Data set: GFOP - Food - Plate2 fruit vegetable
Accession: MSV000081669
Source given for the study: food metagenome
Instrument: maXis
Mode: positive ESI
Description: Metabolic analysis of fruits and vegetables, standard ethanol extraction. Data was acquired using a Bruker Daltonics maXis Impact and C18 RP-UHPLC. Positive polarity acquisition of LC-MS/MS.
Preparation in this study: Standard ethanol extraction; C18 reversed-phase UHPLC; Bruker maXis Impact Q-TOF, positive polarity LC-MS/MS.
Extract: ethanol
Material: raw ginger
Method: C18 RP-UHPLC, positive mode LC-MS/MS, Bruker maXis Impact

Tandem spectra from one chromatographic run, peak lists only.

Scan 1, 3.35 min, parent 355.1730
m/z;Int.
155.1430;65
203.0508;344
353.1612;151
355.1718;1000

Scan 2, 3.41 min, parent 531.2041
m/z;Int.
140.0670;117
179.0676;30
337.1018;67
369.1522;1000
370.1569;260
371.1634;58
471.2013;37
531.2049;995

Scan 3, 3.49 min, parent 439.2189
m/z;Int.
85.0295;39
97.0277;21
97.1018;31
99.0449;39
103.0399;130
107.0849;11
109.0288;16
127.0388;262
128.0408;17
135.1133;17
145.0497;147
146.0527;11
153.1270;22
163.0595;62
187.0588;24
289.0523;28
307.1048;13
437.2364;1000

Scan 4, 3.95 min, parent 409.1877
m/z;Int.
85.0292;15
97.0297;13
105.0171;19
109.0284;16
110.0365;16
119.0498;27
125.1320;44
127.0403;49
133.0658;35
137.0594;29
138.0295;34
143.0517;19
143.1450;45
145.0540;23
147.0442;144
149.0568;16
153.0551;1000
154.0580;77
155.0878;16
161.0601;46
167.0309;15
167.0698;42
175.0744;34
179.0703;536
180.0709;45
181.0820;25
192.0776;14
193.0866;185
194.0898;36
201.0916;35
205.0911;16
207.1012;23
223.0965;14
231.0467;22
233.1177;20
373.1694;21

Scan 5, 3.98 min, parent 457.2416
m/z;Int.
127.0387;71
135.1193;78
137.0601;58
145.0530;33
149.0588;30
149.0948;168
150.1005;44
153.0524;33
165.1279;62
191.1454;36
201.0069;37
207.0990;37
207.1380;34
219.0196;38
252.0987;56
271.0389;32
277.1763;58
278.1802;29
289.0522;86
351.1436;45
369.1641;71
371.1412;52
411.1620;176
412.1622;46
413.1446;32
413.1733;33
455.1516;301
455.2236;97
457.2420;1000

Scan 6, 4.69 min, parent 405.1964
m/z;Int.
81.0351;16
99.0442;18
103.0442;19
105.0694;22
122.0349;29
123.0438;41
127.0397;68
131.0522;15
133.0647;70
137.0601;1000
138.0625;117
145.0622;21
149.0585;25
151.0750;16
152.0481;15
153.0552;30
161.0599;194
162.0641;34
163.0741;53
164.0730;19
165.0915;35
167.0701;663
168.0744;79
175.0775;17
177.0919;39
179.0700;184
180.0741;29
181.0851;73
182.0811;106
183.0825;29
189.0952;16
193.0860;405
194.0874;36
207.1019;62
366.2425;18
384.2563;30

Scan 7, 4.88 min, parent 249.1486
m/z;Int.
91.0540;46
107.0507;42
115.0536;106
116.0520;62
117.0701;462
118.0728;41
122.0340;51
123.0464;75
137.0609;198
143.0500;132
145.0643;1000
146.0691;105
147.0411;39
153.0528;65
155.0601;89
160.0488;42
161.0595;69
162.0680;448
163.0746;39
175.0752;51
177.0921;596
178.0922;43
197.0101;42

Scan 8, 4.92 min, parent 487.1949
m/z;Int.
137.0616;44
153.0575;47
163.0743;21
167.0694;51
179.0692;33
233.0777;46
396.2567;30
427.1725;419
428.1755;99
468.3225;29
484.3121;33
487.1939;1000

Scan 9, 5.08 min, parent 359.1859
m/z;Int.
107.0491;205
122.0355;69
123.0459;67
133.0655;48
137.0586;854
138.0268;98
138.0549;253
145.0674;93
151.0773;42
153.0541;1000
154.0596;108
161.0622;47
163.0763;176
167.0704;52
174.9697;99
177.0189;41
177.0885;110
179.0694;85
192.9762;41
193.0857;66
359.1816;48

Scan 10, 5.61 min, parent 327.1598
m/z;Int.
103.0531;87
123.0442;209
131.0486;185
137.0590;1000
138.0625;167
145.0653;83
149.0614;123
163.0754;286
164.0791;56
177.0963;91
185.0973;47
213.9854;56
215.0244;47
327.1600;60

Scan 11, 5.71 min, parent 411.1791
m/z;Int.
137.0603;291
138.0660;29
179.0671;23
194.1160;36
195.0746;22
196.1180;23
210.1311;64
211.1288;22
259.1071;33
259.1578;111
269.0767;29
272.1645;58
297.1758;24
298.2181;24
310.1799;297
311.1870;42
312.1950;71
324.1963;1000
325.2009;425
326.2070;94
340.1882;24
368.2934;28
397.2511;24
408.2541;81
408.3152;95
409.2498;66
409.3153;49
411.1792;548

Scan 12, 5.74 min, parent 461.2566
m/z;Int.
122.0366;22
137.0601;1000
138.0634;93
139.0635;14
185.0553;13
185.0828;19
193.0154;12
194.0598;97
203.0654;21
211.0300;18
214.0755;122
233.0494;73
234.0552;12
235.0991;48
238.0722;12
244.1039;73
251.0592;451
252.0625;76
255.1159;39
264.1200;111
265.1262;12
269.0703;542
270.0733;71
271.0709;15
272.0604;12
287.0805;70
288.0838;15
291.0938;14
309.1023;35
314.1640;202
314.6675;73
315.1648;16
327.1127;11
333.1369;23
351.1511;24
430.1332;10

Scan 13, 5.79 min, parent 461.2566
m/z;Int.
114.1030;180
115.1058;53
137.0600;1000
138.0634;91
194.0610;101
214.0756;103
233.0495;98
235.0996;54
244.1034;89
251.0593;433
252.0625;72
255.1138;23
264.1193;103
269.0698;573
270.0741;71
287.0801;75
309.1032;36
314.1643;189
314.6661;68
324.2676;24
325.2719;107
326.2770;22
337.2739;32
351.1466;24
367.2927;77
379.2959;51
383.3178;91
384.3207;499
385.3234;106
396.3223;91
414.3317;125
415.3355;28
428.3110;86
440.3120;24
458.3206;287
459.3254;93

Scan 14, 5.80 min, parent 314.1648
m/z;Int.
94.0423;11
115.0071;11
122.0361;62
133.0165;11
137.0600;1000
138.0638;81
145.0652;39
149.0607;21
162.0695;14
177.0910;47
179.0006;17
179.0708;33
193.0181;14
194.0577;15
197.0103;17
211.0285;20
215.0229;15
233.0491;37
251.0591;174
252.0625;28
254.0447;15
256.0285;18
269.0701;187
270.0723;20
272.0559;23
287.0802;25

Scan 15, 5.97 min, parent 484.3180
m/z;Int.
131.0499;53
137.0600;1000
138.0635;92
159.0426;119
162.1032;49
163.0764;323
164.0783;35
174.1028;55
175.0772;18
177.0919;103
185.0951;31
188.1182;24
191.1070;28
206.0941;34
217.1229;167
218.1257;24
233.1886;21
287.1254;25
341.1759;77
363.1575;235
364.1620;57
364.2727;30
376.2767;87
377.2785;27
392.2729;92
393.2769;43
394.2878;53
395.2894;22
413.3285;47
420.2656;45
421.2683;22
423.1788;444
424.1828;87
425.1848;22
438.2772;66
439.2812;23

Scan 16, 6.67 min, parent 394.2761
m/z;Int.
163.1483;20
210.1275;30
215.1796;33
259.1580;53
260.1637;44
273.1232;24
310.1809;207
311.1847;43
324.1965;1000
325.2011;316
326.2077;47
394.2755;181

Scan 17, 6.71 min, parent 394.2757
m/z;Int.
195.0767;24
196.1120;20
209.0910;11
210.1288;57
259.1079;31
261.1233;13
281.2148;14
287.1390;24
310.1812;199
311.1833;40
324.1966;1000
325.2017;328
326.2047;47
380.2213;20
394.2756;150

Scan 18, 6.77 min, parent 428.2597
m/z;Int.
109.1008;11
119.0862;12
130.0502;37
137.0586;14
143.0862;11
163.1489;12
164.0736;11
189.1633;16
192.0642;16
209.0910;50
210.1285;35
215.1794;59
228.1023;12
230.1186;21
242.1184;43
256.1346;15
273.1236;12
282.2209;11
287.1396;38
289.1543;15
344.1658;178
345.1686;46
346.1740;14
358.1812;885
359.1865;331
360.1912;64
366.2440;175
367.2495;42
368.2565;37
408.2503;30
409.2556;11
411.2652;95
412.2667;23
413.2810;31
426.2631;1000
428.2610;186

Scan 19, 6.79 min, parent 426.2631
m/z;Int.
121.1019;9
130.0506;15
135.1183;9
137.0588;19
149.1345;17
151.0772;17
164.0714;8
176.0698;15
177.0914;18
189.1657;14
192.0630;14
195.0801;10
195.1051;8
209.0927;20
210.0792;8
210.1277;11
215.1786;15
242.1229;11
244.1297;9
256.1368;13
273.1242;8
287.1350;10
326.2469;9
344.1652;90
345.1712;22
358.1814;439
359.1866;156
360.1909;20
366.2443;72
367.2455;10
408.2544;29
409.2549;11
411.2654;62
424.2462;19
424.2852;10
426.2629;1000

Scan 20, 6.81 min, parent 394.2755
m/z;Int.
137.0588;12
210.1280;34
310.1802;214
311.1850;46
312.1902;10
324.1968;1000
325.2014;306
326.2058;56
394.2757;126

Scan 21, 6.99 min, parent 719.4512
m/z;Int.
137.0593;65
149.0945;13
151.0747;23
163.0753;24
179.0718;25
189.1675;15
191.1075;17
215.1823;23
217.0856;18
289.2171;15
299.1628;17
313.1794;22
319.2235;14
337.1139;20
359.2237;36
370.2355;12
371.2213;1000
372.2234;247
373.1991;360
374.2041;83
375.2003;19
384.2530;14
387.2047;19
388.2532;14
389.2285;16
426.2617;18
427.2833;15
548.3203;13
684.4926;18
698.4053;26
702.4032;12
716.3546;22
716.4135;29
717.3564;80
717.4722;60
719.4500;23

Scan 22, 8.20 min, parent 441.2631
m/z;Int.
121.1029;11
131.0461;13
135.0490;10
135.1174;12
136.0507;18
137.0610;39
146.0717;22
149.0967;12
151.0759;1000
152.0792;78
163.0767;22
165.0931;12
177.0598;22
177.0916;477
178.0962;37
189.0910;11
191.1063;145
192.1084;15
205.1207;27
303.2338;188
304.2368;38
325.2159;40
385.2374;119

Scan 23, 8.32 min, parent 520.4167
m/z;Int.
137.0594;18
186.1283;7
187.1349;10
200.1447;8
214.1608;20
245.1444;9
265.1967;7
282.2235;18
314.2140;10
326.2504;8
328.2282;15
329.2350;7
336.2721;20
337.2672;7
340.2291;13
350.2872;41
351.2855;11
354.2472;13
355.2520;20
368.2586;36
369.2630;10
380.2600;11
382.2755;120
383.2775;41
394.2765;17
396.2896;8
406.3475;20
407.3520;7
408.2905;14
420.3614;17
421.3702;7
422.2716;14
436.3240;30
437.3239;11
518.4010;61
520.4171;1000

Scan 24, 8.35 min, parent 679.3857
m/z;Int.
131.0496;91
137.0600;1000
138.0627;125
151.0768;82
153.0544;126
163.0765;604
164.0787;55
167.0706;991
168.0739;68
173.0648;52
173.0922;187
177.0907;245
179.0713;160
189.0909;169
189.1624;50
191.0702;148
193.0864;332
201.0901;60
203.1087;57
205.0856;115
207.0997;68
209.0815;147
215.1090;128
215.1805;59
219.1013;58
233.1179;134
245.1181;54
301.1075;58
305.1186;83
337.1439;156
369.1713;656
370.1755;138
381.2411;65
463.3670;112
663.4520;110
664.4539;51

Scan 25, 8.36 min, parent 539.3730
m/z;Int.
137.0594;36
138.0638;12
159.0417;76
177.0527;10
217.0820;12
316.1632;35
317.1729;1000
318.1761;182
319.1809;26
368.2943;14
398.2428;15
536.3422;10
536.4380;60
537.3555;99
537.4246;13
539.3721;275

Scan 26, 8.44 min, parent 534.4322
m/z;Int.
137.0603;31
159.0415;8
180.0994;10
189.1606;12
215.1813;14
239.1037;34
282.2204;8
296.1403;9
316.1663;9
317.1707;19
326.2128;8
336.2758;8
340.2285;12
341.1736;21
350.2831;12
368.2650;15
381.2049;10
382.2770;42
383.2827;12
394.2698;18
395.2152;17
396.2294;132
396.2927;60
397.2356;60
397.2941;21
398.2387;14
420.3642;19
422.3081;19
435.2483;33
436.2877;7
436.3195;15
450.3368;53
451.3409;20
472.2265;9
532.4165;137
534.4323;1000

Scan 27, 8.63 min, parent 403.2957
m/z;Int.
109.1008;29
119.0867;152
121.1007;38
123.1164;32
134.0997;39
137.0593;160
138.0551;69
145.1028;36
152.1089;58
159.1181;30
160.1203;29
163.1465;31
166.0873;177
180.1028;1000
181.1055;288
182.0814;104
182.1091;45
189.1633;323
190.1656;50
194.1186;96
195.1214;37
215.1070;38
215.1797;118
220.1305;42
233.1888;31
244.1336;44
246.1513;34
354.2807;290
355.2838;253
368.2589;46
372.2894;107
373.2928;116
382.2754;37
384.2910;46
400.2845;121
401.2911;166

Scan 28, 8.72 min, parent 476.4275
m/z;Int.
119.0853;17
137.0600;35
138.0569;37
149.1341;25
189.1641;42
194.1182;299
195.1212;35
207.1764;18
208.1356;26
210.1121;51
215.1804;35
220.1358;17
233.1891;19
268.2059;22
282.2220;26
284.2365;17
324.2693;63
325.2760;19
336.2682;23
338.2852;68
339.2928;21
364.2975;24
368.2961;175
369.2989;37
386.3054;63
392.3328;118
393.3349;41
396.2914;51
397.2961;23
402.2805;20
414.3026;271
415.3049;60
420.3627;42
421.3690;21
474.4126;25
476.4264;1000

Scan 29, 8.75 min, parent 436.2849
m/z;Int.
107.0845;29
109.1007;98
121.1000;48
133.1021;31
135.1182;96
138.0549;80
147.1178;51
149.1321;37
153.1298;46
161.1336;37
180.0987;42
181.1064;38
189.1662;38
191.1802;201
194.1181;408
195.1214;74
204.1006;1000
205.1029;107
208.1331;61
217.1953;94
234.1501;30
235.2060;261
236.2078;61
260.1644;65
373.2938;27
394.3109;180
395.3105;57
398.3083;138
399.3113;83
401.2902;54
416.3177;197
417.3204;87
418.2737;55
420.2910;116
421.2928;27
436.2838;259

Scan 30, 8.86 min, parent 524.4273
m/z;Int.
105.0714;12
119.0865;23
137.0594;39
163.1479;15
189.1637;34
194.1174;26
215.1805;50
216.1853;13
251.1430;24
282.2208;19
295.2033;15
307.2028;141
322.2543;15
336.2687;13
350.2854;46
370.2701;15
371.2328;24
372.2718;57
373.2732;18
385.2520;62
386.2876;66
387.2887;20
399.2686;17
412.3089;20
426.3204;13
440.3345;79
441.3347;17
454.3446;13
509.3764;342
510.3776;83
511.3756;13
521.3370;75
522.3383;49
522.4153;42
522.5999;44
524.4268;1000

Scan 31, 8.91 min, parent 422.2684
m/z;Int.
135.1160;6
137.0603;160
218.0796;65
219.0839;8
422.2682;1000

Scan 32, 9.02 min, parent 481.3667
m/z;Int.
81.0701;13
93.0734;11
107.0866;38
119.0866;12
121.0629;11
135.1175;118
136.1208;17
137.0598;416
137.1335;16
138.0620;35
161.0956;11
163.0759;19
177.0546;15
177.1297;13
189.1276;23
197.1519;15
209.1514;11
215.1447;11
232.1710;18
237.1833;13
246.1500;32
251.1999;24
263.2021;61
264.2106;16
277.1507;12
313.2529;21
331.2648;45
346.2386;140
347.2444;46
379.2584;13
410.2426;21
411.2582;14
412.2560;12
478.4484;19
479.3521;42
481.3679;1000

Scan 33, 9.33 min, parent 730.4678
m/z;Int.
135.1171;14
137.0600;32
159.0412;18
168.0668;15
179.0704;18
189.1631;50
204.1003;152
205.1055;25
207.1816;16
215.1819;52
230.1154;63
233.1915;23
277.1178;17
317.1702;116
318.1745;21
368.2933;16
369.3003;15
370.2391;14
388.2570;22
392.2930;29
414.3002;30
415.3061;42
416.3095;23
418.2677;27
436.2049;20
436.2841;1000
437.2877;282
438.2870;38
549.3553;53
603.5383;17
630.3810;18
686.4779;27
713.4783;19
727.5203;19
728.4565;14
730.4684;853

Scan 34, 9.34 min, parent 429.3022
m/z;Int.
81.0708;23
95.0871;44
105.0710;17
107.0868;14
109.1007;19
117.0342;33
119.0881;23
121.1032;13
122.0366;29
123.1165;18
133.1022;29
135.1166;19
137.0605;827
138.0635;73
145.0291;336
145.0647;11
146.0315;31
147.1160;23
149.0605;34
151.0764;27
161.1295;15
163.0745;13
175.0761;12
177.0556;1000
177.0900;23
178.0592;105
179.0683;42
189.1639;12
191.0713;12
201.0554;38
203.0682;15
208.1353;49
217.1979;21
219.0665;287
220.0692;42
427.2866;47

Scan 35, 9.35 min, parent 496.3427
m/z;Int.
137.0621;35
145.1014;13
175.0738;14
177.0542;28
177.0941;13
179.0753;13
270.3211;22
464.3188;25
476.4586;12
494.4297;21
494.4570;28
494.5680;1000
496.3414;882

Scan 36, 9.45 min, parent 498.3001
m/z;Int.
137.0596;72
177.0537;15
189.1611;11
238.0881;13
257.1422;10
259.1671;29
294.1115;56
295.1096;11
494.5725;14
495.3453;25
495.3961;21
495.4585;9
495.5721;362
496.3387;23
496.3960;22
496.5211;9
496.5758;114
498.3000;1000

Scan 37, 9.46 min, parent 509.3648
m/z;Int.
119.0867;59
123.1181;57
135.1192;83
137.0613;1000
138.0621;150
177.0559;117
259.1565;46
291.1616;98
374.2358;112
375.2382;43
506.3615;70
507.3460;108

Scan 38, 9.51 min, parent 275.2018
m/z;Int.
115.0558;53
117.0706;77
121.0638;72
137.0584;87
145.0648;260
146.0733;224
147.0847;64
151.0748;627
158.0668;50
160.0887;193
161.0581;68
162.0670;97
175.0734;70
177.0917;1000
178.0943;82
190.0977;104
191.1077;380
192.1127;54

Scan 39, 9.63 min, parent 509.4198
m/z;Int.
123.1181;44
133.1015;42
137.0600;227
177.0550;49
189.1656;75
215.1811;49
217.1951;80
424.3223;91
507.3643;72
507.4120;78
509.4195;1000

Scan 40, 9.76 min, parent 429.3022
m/z;Int.
109.1019;312
133.1040;76
137.0622;129
145.0280;276
149.1368;50
177.0555;1000
178.0581;125
201.0586;67
203.0831;50
210.0776;109
219.0663;438
220.0682;59
426.3425;86
427.2816;67
429.2961;152
